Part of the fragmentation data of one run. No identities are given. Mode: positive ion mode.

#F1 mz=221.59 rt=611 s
peak(73.58, 16) peak(196.76, 10) peak(196.79, 9) peak(196.84, 33) peak(196.89, 8) peak(196.92, 10) peak(202.17, 16) peak(202.25, 58) peak(202.33, 14) peak(221.59, 100)

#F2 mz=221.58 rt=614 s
peak(73.59, 16) peak(83.01, 6) peak(87.49, 5) peak(184.20, 3) peak(196.76, 11) peak(196.84, 31) peak(196.92, 10) peak(202.17, 15) peak(202.25, 57) peak(221.59, 100)

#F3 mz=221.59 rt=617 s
peak(73.59, 16) peak(87.49, 7) peak(196.76, 10) peak(196.80, 9) peak(196.84, 33) peak(196.92, 10) peak(202.17, 15) peak(202.25, 57) peak(202.33, 15) peak(221.58, 100)

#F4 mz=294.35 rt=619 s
peak(73.59, 14) peak(87.49, 7) peak(196.76, 11) peak(196.84, 31) peak(196.92, 10) peak(202.17, 17) peak(202.25, 57) peak(202.33, 14) peak(221.59, 100) peak(294.35, 48)

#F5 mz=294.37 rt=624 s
peak(196.76, 11) peak(196.79, 9) peak(196.84, 33) peak(196.89, 8) peak(196.92, 11) peak(202.16, 16) peak(202.25, 60) peak(202.33, 15) peak(221.58, 100) peak(294.37, 44)

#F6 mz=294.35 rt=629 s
peak(73.59, 15) peak(196.76, 10) peak(196.84, 33) peak(196.92, 9) peak(202.16, 15) peak(202.25, 57) peak(202.33, 16) peak(221.58, 100) peak(294.31, 9) peak(294.34, 48)

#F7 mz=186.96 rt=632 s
peak(55.40, 100) peak(73.59, 44) peak(73.59, 78) peak(83.01, 42) peak(87.49, 46) peak(87.51, 23) peak(128.95, 28) peak(142.04, 20) peak(145.93, 33) peak(184.02, 20)

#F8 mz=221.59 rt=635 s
peak(73.59, 17) peak(196.76, 11) peak(196.79, 9) peak(196.84, 33) peak(196.89, 6) peak(196.92, 10) peak(202.16, 16) peak(202.24, 58) peak(202.33, 15) peak(221.59, 100)

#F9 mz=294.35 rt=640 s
peak(73.58, 15) peak(83.01, 7) peak(87.48, 5) peak(129.27, 3) peak(196.76, 11) peak(196.84, 33) peak(196.92, 11) peak(202.25, 56) peak(221.58, 100) peak(294.34, 48)

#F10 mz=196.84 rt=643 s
peak(55.40, 58) peak(73.59, 41) peak(83.01, 21) peak(87.48, 20) peak(120.74, 10) peak(184.19, 13) peak(196.71, 12) peak(196.76, 29) peak(196.84, 100) peak(196.92, 32)

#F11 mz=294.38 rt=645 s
peak(73.59, 12) peak(87.48, 8) peak(196.76, 9) peak(196.84, 33) peak(196.92, 10) peak(202.16, 14) peak(202.25, 59) peak(202.33, 15) peak(221.58, 100) peak(294.36, 31)

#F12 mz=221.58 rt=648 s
peak(73.59, 15) peak(83.02, 5) peak(87.49, 6) peak(87.51, 3) peak(184.27, 3) peak(196.76, 10) peak(196.84, 32) peak(196.92, 11) peak(202.25, 56) peak(221.58, 100)

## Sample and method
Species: Actinomycetes
Study: T ISH SEVEN STRAIN MODELLING
Accession: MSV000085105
